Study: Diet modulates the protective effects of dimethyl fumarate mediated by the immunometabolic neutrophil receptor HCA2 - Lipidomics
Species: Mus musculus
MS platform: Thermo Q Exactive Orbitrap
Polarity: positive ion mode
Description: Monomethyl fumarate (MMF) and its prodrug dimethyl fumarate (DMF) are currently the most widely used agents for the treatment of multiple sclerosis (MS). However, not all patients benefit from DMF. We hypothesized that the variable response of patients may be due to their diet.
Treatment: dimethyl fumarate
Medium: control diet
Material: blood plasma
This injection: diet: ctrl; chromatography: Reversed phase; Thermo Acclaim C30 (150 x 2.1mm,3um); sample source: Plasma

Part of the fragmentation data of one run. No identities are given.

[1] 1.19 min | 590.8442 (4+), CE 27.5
big peaks [>50%]: 177.1127 | mid-size peaks [15-50%]: 195.1240, 239.1502, 283.1774, 437.2375, 481.2628, 525.2927, 875.4822, 1668.5636 | small peaks [<15%]: 172.8900, 178.1160, 192.4201, 221.1380, 243.1260, 317.2797, 323.4134, 327.2013, 328.1673, 383.2754, 383.6241, 468.4985, 471.4580, 509.6003, 788.4291, 1645.4749

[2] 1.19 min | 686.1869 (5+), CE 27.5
big peaks [>50%]: 239.1495, 243.1233, 283.1759, 287.1495, 327.2021, 331.1761, 371.2282, 1332.7452 | mid-size peaks [15-50%]: 269.1394, 375.2023, 415.2550, 419.2282, 459.2809, 463.2555, 503.3076, 507.2821, 1333.7441 | small peaks [<15%]: 245.1390, 261.1345, 265.1647, 284.1798, 313.1660, 332.1799, 357.1919, 372.2326, 547.3354, 551.3102, 1331.7396

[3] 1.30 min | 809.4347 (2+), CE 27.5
big peaks [>50%]: 809.4459 | small peaks [<15%]: 1595.9010, 1596.8889

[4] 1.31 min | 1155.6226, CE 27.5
big peaks [>50%]: 1155.6371 | small peaks [<15%]: 91.9537, 112.8959

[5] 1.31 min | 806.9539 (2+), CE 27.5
big peaks [>50%]: 133.0864, 1190.6594, 1191.1577 | mid-size peaks [15-50%]: 393.2105, 437.2368, 481.2634, 525.2902, 569.3167, 613.3431, 1191.6407, 1243.6924, 1287.7185, 1331.7482, 1375.7719, 1419.7932, 1463.8257 | small peaks [<15%]: 177.1126, 261.1327, 305.1583, 349.1845, 657.3697, 873.4653, 917.4949, 961.5132, 1049.5763, 1093.5934, 1199.6652, 1574.8960

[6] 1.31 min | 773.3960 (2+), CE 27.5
big peaks [>50%]: 1507.8486 | mid-size peaks [15-50%]: 773.4065, 1508.8528 | small peaks [<15%]: 167.5390

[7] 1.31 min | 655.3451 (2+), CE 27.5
big peaks [>50%]: 655.3536 | small peaks [<15%]: 133.0865, 963.5368, 964.0424, 1287.7172, 1288.7271

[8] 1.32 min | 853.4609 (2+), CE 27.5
big peaks [>50%]: 853.4719 | small peaks [<15%]: 1683.9565

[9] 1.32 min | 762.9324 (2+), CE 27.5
big peaks [>50%]: 133.0863 | mid-size peaks [15-50%]: 177.1126, 305.1578, 349.1842, 393.2102, 437.2363, 481.2637, 525.2898, 569.3153, 613.3425, 1124.6177, 1125.1200, 1125.6237, 1155.6373, 1199.6659, 1243.6893, 1287.7173, 1331.7402, 1375.7671 | small peaks [<15%]: 111.0446, 217.1053, 261.1314, 829.4351, 873.4710, 917.4987, 961.5198, 1244.6813, 1288.7141

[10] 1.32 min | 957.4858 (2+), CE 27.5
big peaks [>50%]: 1876.0337 | small peaks [<15%]: 133.0835, 208.4484, 1875.0216, 1877.0116

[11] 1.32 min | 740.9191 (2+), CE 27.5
big peaks [>50%]: 133.0863 | mid-size peaks [15-50%]: 177.1127, 305.1584, 349.1845, 393.2105, 437.2366, 481.2632, 525.2897, 569.3147, 1111.6145, 1155.6366, 1199.6637, 1243.6906, 1287.7159, 1331.7433 | small peaks [<15%]: 111.0443, 131.0705, 217.1050, 261.1319, 613.3419, 785.4159, 829.4400, 873.4683, 917.4949, 961.5142, 1005.5520, 1067.5870, 1288.7124

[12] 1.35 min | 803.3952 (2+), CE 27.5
big peaks [>50%]: 1567.8497 | mid-size peaks [15-50%]: 803.4058, 1568.8434 | small peaks [<15%]: 174.2041, 766.4261

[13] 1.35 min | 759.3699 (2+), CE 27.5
big peaks [>50%]: 1479.7977 | mid-size peaks [15-50%]: 759.3779, 1480.8003 | small peaks [<15%]: 164.4211

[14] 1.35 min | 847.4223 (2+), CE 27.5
big peaks [>50%]: 847.4339, 1655.9022 | mid-size peaks [15-50%]: 1656.8866 | small peaks [<15%]: 183.9885, 809.9485

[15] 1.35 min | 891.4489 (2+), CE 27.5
big peaks [>50%]: 1743.9556 | mid-size peaks [15-50%]: 1744.9540 | small peaks [<15%]: 193.7728, 853.9797, 854.4742, 1742.9478

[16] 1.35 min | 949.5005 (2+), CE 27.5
big peaks [>50%]: 949.5135, 1860.0624 | mid-size peaks [15-50%]: 1861.0563 | small peaks [<15%]: 206.6742, 920.0120, 920.5228

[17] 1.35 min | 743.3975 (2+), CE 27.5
big peaks [>50%]: 743.4062 | small peaks [<15%]: 1463.8247, 1464.8164

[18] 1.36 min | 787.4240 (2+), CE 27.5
big peaks [>50%]: 787.4326 | small peaks [<15%]: 1551.8738

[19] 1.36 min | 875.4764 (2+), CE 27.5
big peaks [>50%]: 875.4866 | small peaks [<15%]: 1727.9852, 1728.9789

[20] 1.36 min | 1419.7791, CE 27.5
big peaks [>50%]: 1419.7965 | small peaks [<15%]: 157.7426, 157.7572

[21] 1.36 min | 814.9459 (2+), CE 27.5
big peaks [>50%]: 133.0864, 1347.7084, 1391.7465, 1435.7717 | mid-size peaks [15-50%]: 177.1126, 321.1328, 365.1595, 409.1865, 453.2108, 497.2384, 541.2623, 585.2886, 629.3148, 673.3427, 814.9479, 889.4430, 977.4946, 1109.5790, 1171.6136, 1197.6356, 1215.6318, 1259.6790, 1303.6953, 1392.7509, 1479.8037, 1589.9030, 1591.8823 | small peaks [<15%]: 1065.5502

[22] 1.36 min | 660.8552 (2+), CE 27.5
big peaks [>50%]: 133.0864 | mid-size peaks [15-50%]: 177.1130, 409.1860, 453.2112, 497.2372, 541.2642, 971.5229, 995.5012, 1039.5266, 1083.5596, 1127.5878, 1171.6123 | small peaks [<15%]: 91.9536, 95.0500, 99.0447, 111.0450, 113.0605, 131.0707, 137.0606, 277.1062, 321.1331, 365.1597, 585.2879, 757.3633, 845.4199, 933.4586, 951.4728, 972.0244

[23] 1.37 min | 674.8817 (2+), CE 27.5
big peaks [>50%]: 133.0863 | mid-size peaks [15-50%]: 177.1129, 305.1585, 393.2102, 437.2374, 481.2641, 1067.5875, 1111.6111, 1155.6381, 1199.6624 | small peaks [<15%]: 95.0493, 111.0444, 131.0698, 155.0712, 217.1060, 261.1319, 349.1838, 453.2135, 497.2355, 525.2894, 569.3172, 785.4091, 829.4424, 917.4864, 1023.5645, 1127.5812, 1171.6150, 1172.6074

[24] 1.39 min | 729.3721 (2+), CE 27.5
big peaks [>50%]: 1419.7964 | mid-size peaks [15-50%]: 729.3802, 1420.7968 | small peaks [<15%]: 133.0863, 157.7551, 157.8662, 177.1105

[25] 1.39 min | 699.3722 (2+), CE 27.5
big peaks [>50%]: 699.3795 | small peaks [<15%]: 133.0864, 174.8418, 1375.7726, 1376.7671

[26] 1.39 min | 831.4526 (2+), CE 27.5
big peaks [>50%]: 831.4584 | small peaks [<15%]: 1639.9280

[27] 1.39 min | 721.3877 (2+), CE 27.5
big peaks [>50%]: 721.3928 | small peaks [<15%]: 133.0861, 1419.7957, 1420.7836

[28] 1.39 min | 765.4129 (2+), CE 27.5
big peaks [>50%]: 765.4192 | small peaks [<15%]: 133.0865, 1507.8466

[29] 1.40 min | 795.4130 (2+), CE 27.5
big peaks [>50%]: 795.4197, 1551.8757 | mid-size peaks [15-50%]: 1552.8762 | small peaks [<15%]: 172.4309

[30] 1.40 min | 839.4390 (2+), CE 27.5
big peaks [>50%]: 839.4467, 1639.9285 | mid-size peaks [15-50%]: 1640.9150 | small peaks [<15%]: 182.2151

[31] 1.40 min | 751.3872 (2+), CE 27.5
big peaks [>50%]: 751.3930, 1463.8229 | mid-size peaks [15-50%]: 1464.8220 | small peaks [<15%]: 133.0845, 162.6469

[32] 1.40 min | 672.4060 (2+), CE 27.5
big peaks [>50%]: 133.0863 | mid-size peaks [15-50%]: 177.1127 | small peaks [<15%]: 95.0493, 99.0447, 107.0706, 109.0657, 111.0443, 113.0605, 130.0870, 131.0705, 137.0607, 155.0707, 175.0976, 195.1241, 199.0976, 239.1492, 243.1244, 283.1754, 287.1509, 327.2027, 331.1761, 375.2036, 415.2542, 560.2626, 1303.6714, 1304.6896, 1305.6981, 1306.6755

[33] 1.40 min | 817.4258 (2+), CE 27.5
big peaks [>50%]: 817.4367, 1595.9015 | mid-size peaks [15-50%]: 1596.8951 | small peaks [<15%]: 177.3250

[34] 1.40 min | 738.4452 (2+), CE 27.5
big peaks [>50%]: 133.0863 | mid-size peaks [15-50%]: 177.1126 | small peaks [<15%]: 109.0650, 111.0444, 113.0601, 117.0915, 131.0707, 137.0601, 151.0969, 155.0709, 157.0864, 175.0973, 195.1234, 199.0970, 221.1396, 239.1490, 243.1230, 283.1761, 287.1488, 327.2021, 331.1769, 371.2293, 375.2018, 415.2546, 419.2273, 1436.7751, 1437.7733, 1438.7399

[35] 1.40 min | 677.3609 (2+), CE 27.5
big peaks [>50%]: 677.3666 | small peaks [<15%]: 111.0446, 133.0863, 177.1127, 561.2651, 1331.7416, 1332.7308

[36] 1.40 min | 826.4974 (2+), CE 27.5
big peaks [>50%]: 133.0863, 1612.8816, 1613.8756 | mid-size peaks [15-50%]: 177.1125, 1614.8623 | small peaks [<15%]: 131.0709, 134.0897, 137.0601, 155.0708, 175.0965, 195.1232, 199.0969, 221.1390, 239.1494, 243.1229, 283.1746, 287.1497, 327.2031, 331.1767, 371.2298, 375.2027, 415.2550, 419.2298, 459.2840, 463.2583, 507.2843, 699.3799, 1611.8822

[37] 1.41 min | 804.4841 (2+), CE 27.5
big peaks [>50%]: 133.0863, 1569.8540 | mid-size peaks [15-50%]: 177.1127, 1568.8574 | small peaks [<15%]: 111.0444, 113.0594, 117.0910, 131.0705, 137.0597, 155.0710, 157.0859, 175.0967, 195.1231, 199.0969, 221.1388, 239.1498, 243.1234, 283.1746, 327.2028, 331.1762, 371.2289, 375.2031, 415.2542, 419.2292, 463.2564, 507.2854, 1567.8510, 1570.8613

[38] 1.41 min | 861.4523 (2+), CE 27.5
big peaks [>50%]: 861.4592, 1683.9546 | mid-size peaks [15-50%]: 1684.9454 | small peaks [<15%]: 187.1063, 831.9614

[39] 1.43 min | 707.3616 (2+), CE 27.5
big peaks [>50%]: 1375.7706 | mid-size peaks [15-50%]: 133.0863, 707.3677, 1376.7717 | small peaks [<15%]: 152.8637, 177.1131

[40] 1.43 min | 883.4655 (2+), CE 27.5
big peaks [>50%]: 883.4722, 1727.9818 | mid-size peaks [15-50%]: 1728.9773 | small peaks [<15%]: 192.0003

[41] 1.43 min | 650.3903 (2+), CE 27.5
big peaks [>50%]: 133.0864 | mid-size peaks [15-50%]: 177.1126 | small peaks [<15%]: 91.9502, 95.0495, 99.0445, 111.0446, 113.0599, 117.0915, 130.0868, 131.0710, 137.0600, 151.0967, 155.0707, 175.0969, 195.1233, 199.0970, 239.1495, 243.1246, 283.1760, 287.1500, 300.1451, 331.1755, 371.2274, 375.2025, 415.2552, 419.2291, 1260.6454, 1261.6758

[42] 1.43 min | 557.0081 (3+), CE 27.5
big peaks [>50%]: 521.2438, 539.2468, 685.5383, 766.8353, 1040.3525, 1490.8237 | mid-size peaks [15-50%]: 119.2726, 125.5299, 127.1279, 132.9952, 146.6495, 205.0561, 239.9133, 384.0308

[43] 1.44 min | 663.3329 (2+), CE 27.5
big peaks [>50%]: 1287.7158 | mid-size peaks [15-50%]: 663.3401 | small peaks [<15%]: 91.9530, 95.0497, 133.0863, 143.0809, 147.1137, 177.1128, 495.2652, 551.3284, 1288.7220

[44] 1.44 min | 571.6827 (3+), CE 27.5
big peaks [>50%]: 367.6315, 435.9597, 1056.1438, 1066.6848 | mid-size peaks [15-50%]: 123.9719, 133.0859, 203.9985

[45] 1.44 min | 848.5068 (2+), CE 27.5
big peaks [>50%]: 133.0865, 1656.9103, 1657.9092 | mid-size peaks [15-50%]: 177.1127, 1658.9077 | small peaks [<15%]: 131.0702, 137.0602, 155.0706, 175.0967, 184.1021, 184.2131, 239.1497, 283.1768, 287.1499, 327.2028, 331.1777, 371.2294, 375.2037, 393.7654, 415.2616, 419.2273, 463.2505, 503.3073, 590.6679, 611.4453, 1434.6644, 1569.0563, 1655.8910

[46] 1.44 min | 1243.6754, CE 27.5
big peaks [>50%]: 1243.6913 | small peaks [<15%]: 91.9493, 124.0146, 137.9216, 199.7874, 392.6982, 646.5148, 1052.8262, 1126.0044

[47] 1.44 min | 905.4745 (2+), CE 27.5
big peaks [>50%]: 905.4857, 1772.0055 | mid-size peaks [15-50%]: 1773.0140 | small peaks [<15%]: 133.0861, 196.8920, 560.2656, 876.4950

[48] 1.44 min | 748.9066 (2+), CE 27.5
big peaks [>50%]: 133.0863 | mid-size peaks [15-50%]: 177.1135, 321.1326, 365.1589, 409.1852, 453.2111, 497.2345, 541.2645, 585.2894, 629.3141, 1171.5981, 1215.6460, 1259.6703, 1303.6930, 1347.7250 | small peaks [<15%]: 111.0447, 113.0601, 155.0708, 235.0912, 277.1052, 757.3627, 801.3987, 889.4375, 933.4573, 1127.5753, 1216.6437, 1304.6725, 1348.7042

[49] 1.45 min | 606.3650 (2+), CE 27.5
big peaks [>50%]: 89.0598, 91.9497, 133.0863 | mid-size peaks [15-50%]: 87.0446, 95.0497 | small peaks [<15%]: 92.5069, 106.9649, 177.1133, 199.0978, 290.4947, 375.1486, 444.8528, 841.6130, 857.9813, 1117.4799

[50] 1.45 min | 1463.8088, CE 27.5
big peaks [>50%]: 1463.8234 | small peaks [<15%]: 113.1439, 191.1168, 194.1088, 438.0891, 818.4738, 924.3875

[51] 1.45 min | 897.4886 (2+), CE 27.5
big peaks [>50%]: 897.4987 | small peaks [<15%]: 133.0862, 159.1167, 197.1193, 206.5229, 270.9252, 318.6185, 346.4661, 383.3452, 463.2532, 1422.3210, 1459.4801, 1771.9951
